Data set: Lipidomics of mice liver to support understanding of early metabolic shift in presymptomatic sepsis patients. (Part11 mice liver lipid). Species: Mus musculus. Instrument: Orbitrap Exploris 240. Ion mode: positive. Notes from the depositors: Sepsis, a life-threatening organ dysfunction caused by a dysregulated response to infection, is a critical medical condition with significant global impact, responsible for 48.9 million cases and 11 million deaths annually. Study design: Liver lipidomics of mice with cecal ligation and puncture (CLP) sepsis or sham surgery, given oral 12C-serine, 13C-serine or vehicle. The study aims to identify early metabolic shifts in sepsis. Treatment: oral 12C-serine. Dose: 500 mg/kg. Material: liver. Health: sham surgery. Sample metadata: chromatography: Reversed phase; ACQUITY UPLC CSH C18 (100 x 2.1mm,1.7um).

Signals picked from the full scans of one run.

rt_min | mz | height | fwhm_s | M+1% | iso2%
6.74 | 1228.324 | 3.9e6 | 6 | 140 | -
6.74 | 1231.834 | 3.4e6 | 8 | 43 | -
6.74 | 818.561 | 3.0e6 | 6 | - | -
6.75 | 825.543 | 5.6e6 | 8 | 98 | -
6.75 | 203.086 | 5.2e6 | 8 | - | -
6.75 | 1220.339 | 3.7e6 | 7 | 146 | -
6.75 | 201.639 | 2.1e6 | 6 | - | -
6.77 | 806.569 | 2.4e9 | 8 | 51 | 15
6.77 | 740.522 | 1.5e7 | 8 | 55 | 13
6.77 | 201.646 | 3.3e6 | 8 | - | -
6.77 | 859.538 | 1.6e6 | 10 | - | -
6.78 | 203.081 | 3.5e6 | 7 | - | -
6.78 | 817.558 | 3.4e6 | 7 | 103 | -
6.78 | 928.592 | 1.6e6 | 9 | - | -
6.79 | 860.541 | 2.1e6 | 6 | - | -
6.80 | 844.525 | 1.0e7 | 12 | - | -
6.80 | 1231.333 | 3.0e6 | 6 | 99 | -
6.80 | 422.762 | 2.6e6 | 8 | - | -
6.81 | 1263.820 | 1.4e6 | 3 | - | -
6.83 | 770.569 | 1.7e7 | 10 | 46 | 12
6.83 | 829.053 | 3.0e6 | 10 | - | -
6.83 | 1254.830 | 2.4e6 | 5 | 113 | -
6.83 | 891.524 | 1.6e6 | 12 | - | -
6.85 | 706.538 | 6.0e6 | 7 | 43 | -
6.85 | 896.539 | 1.7e6 | 12 | - | -
6.95 | 738.647 | 5.2e6 | 8 | 53 | 12
6.97 | 832.585 | 2.6e8 | 9 | 54 | 16
6.98 | 854.567 | 1.5e7 | 8 | 53 | 17
6.98 | 870.541 | 4.1e6 | 7 | 50 | 23
6.99 | 836.544 | 7.2e6 | 7 | 53 | 20
7.02 | 752.522 | 1.3e6 | 8 | 44 | -
7.17 | 754.536 | 4.7e6 | 6 | 38 | -
7.18 | 732.554 | 8.9e7 | 9 | 45 | 12
7.18 | 792.553 | 3.4e6 | 7 | - | -
7.20 | 821.530 | 3.5e6 | 15 | - | -
7.20 | 909.545 | 2.4e6 | 5 | 50 | -
7.21 | 536.165 | 3.0e6 | 5 | 34 | -
7.22 | 628.539 | 6.3e6 | 6 | - | -
7.22 | 866.524 | 1.9e6 | 14 | - | -
7.22 | 932.620 | 1.9e6 | 4 | - | -
7.24 | 904.591 | 6.5e7 | 7 | 52 | 18
7.24 | 887.563 | 1.4e7 | 8 | 55 | 20
7.24 | 802.548 | 1.9e6 | 5 | - | -
7.25 | 1184.839 | 3.4e6 | 8 | - | -
7.26 | 202.078 | 3.4e7 | 8 | - | -
7.26 | 627.535 | 1.2e7 | 7 | - | -
7.26 | 858.598 | 7.4e6 | 8 | 51 | -
7.26 | 227.449 | 2.0e6 | 9 | - | -
7.27 | 792.519 | 3.0e6 | 10 | - | -
7.27 | 802.042 | 2.7e6 | 10 | - | -
7.28 | 782.569 | 3.1e9 | 8 | 49 | 14
7.28 | 203.086 | 7.0e6 | 10 | - | -
7.28 | 623.502 | 3.7e6 | 7 | 56 | -
7.28 | 930.608 | 3.0e6 | 6 | 54 | -
7.29 | 764.522 | 5.2e8 | 7 | 47 | 13
7.29 | 203.081 | 4.7e6 | 8 | - | -
7.29 | 796.584 | 2.6e6 | 7 | - | -
7.30 | 793.560 | 3.3e6 | 11 | 54 | -
7.30 | 837.610 | 2.1e6 | 5 | - | -
7.30 | 410.762 | 1.7e6 | 11 | - | -
7.30 | 740.523 | 1.7e6 | 3 | - | -
7.31 | 804.551 | 2.8e7 | 15 | - | -
7.31 | 793.022 | 2.3e6 | 5 | - | -
7.31 | 801.544 | 2.1e6 | 11 | - | -
7.31 | 227.451 | 1.4e6 | 5 | - | -
7.33 | 820.524 | 6.8e6 | 15 | - | -
7.34 | 786.504 | 4.9e6 | 12 | 73 | -
7.34 | 822.527 | 1.3e6 | 6 | - | -
7.36 | 805.555 | 1.3e7 | 15 | - | -
7.37 | 805.052 | 1.5e6 | 3 | - | -
7.38 | 818.568 | 1.7e6 | 8 | - | -
7.44 | 830.567 | 2.0e7 | 7 | 53 | -
7.45 | 846.541 | 5.6e6 | 7 | 55 | 34
7.48 | 808.585 | 6.3e8 | 10 | 51 | 14
7.48 | 705.591 | 2.1e6 | 7 | - | -
7.49 | 820.584 | 1.1e7 | 8 | 50 | 21
7.49 | 803.054 | 1.5e6 | 3 | - | -
7.51 | 790.538 | 1.5e8 | 8 | 51 | 13
7.51 | 812.545 | 1.9e7 | 8 | 51 | 20
7.51 | 766.562 | 3.4e6 | 7 | - | -
7.51 | 880.590 | 2.9e6 | 7 | 48 | -
7.52 | 812.596 | 2.8e6 | 12 | - | -
7.52 | 1173.847 | 2.2e6 | 3 | 89 | -
7.53 | 795.066 | 1.5e6 | 5 | - | -
7.54 | 843.523 | 2.0e6 | 4 | - | -
7.56 | 202.078 | 3.6e7 | 9 | 12 | -
7.56 | 759.481 | 1.1e7 | 9 | 32 | -
7.56 | 203.086 | 8.6e6 | 9 | - | -
7.56 | 227.450 | 2.1e6 | 7 | - | -
7.56 | 798.531 | 1.5e6 | 8 | - | -
7.57 | 758.569 | 3.7e9 | 9 | 46 | 12
7.57 | 842.521 | 3.9e6 | 13 | - | -
7.57 | 1160.338 | 2.6e6 | 8 | - | -
7.58 | 770.564 | 3.1e6 | 10 | - | -
7.60 | 1148.337 | 5.5e6 | 10 | 128 | -
7.61 | 777.541 | 5.4e6 | 8 | 116 | -
7.61 | 1156.321 | 3.9e6 | 8 | 149 | -
7.61 | 832.587 | 3.0e6 | 11 | 66 | -
7.61 | 398.762 | 2.8e6 | 5 | - | -
7.61 | 1159.336 | 2.8e6 | 5 | - | -
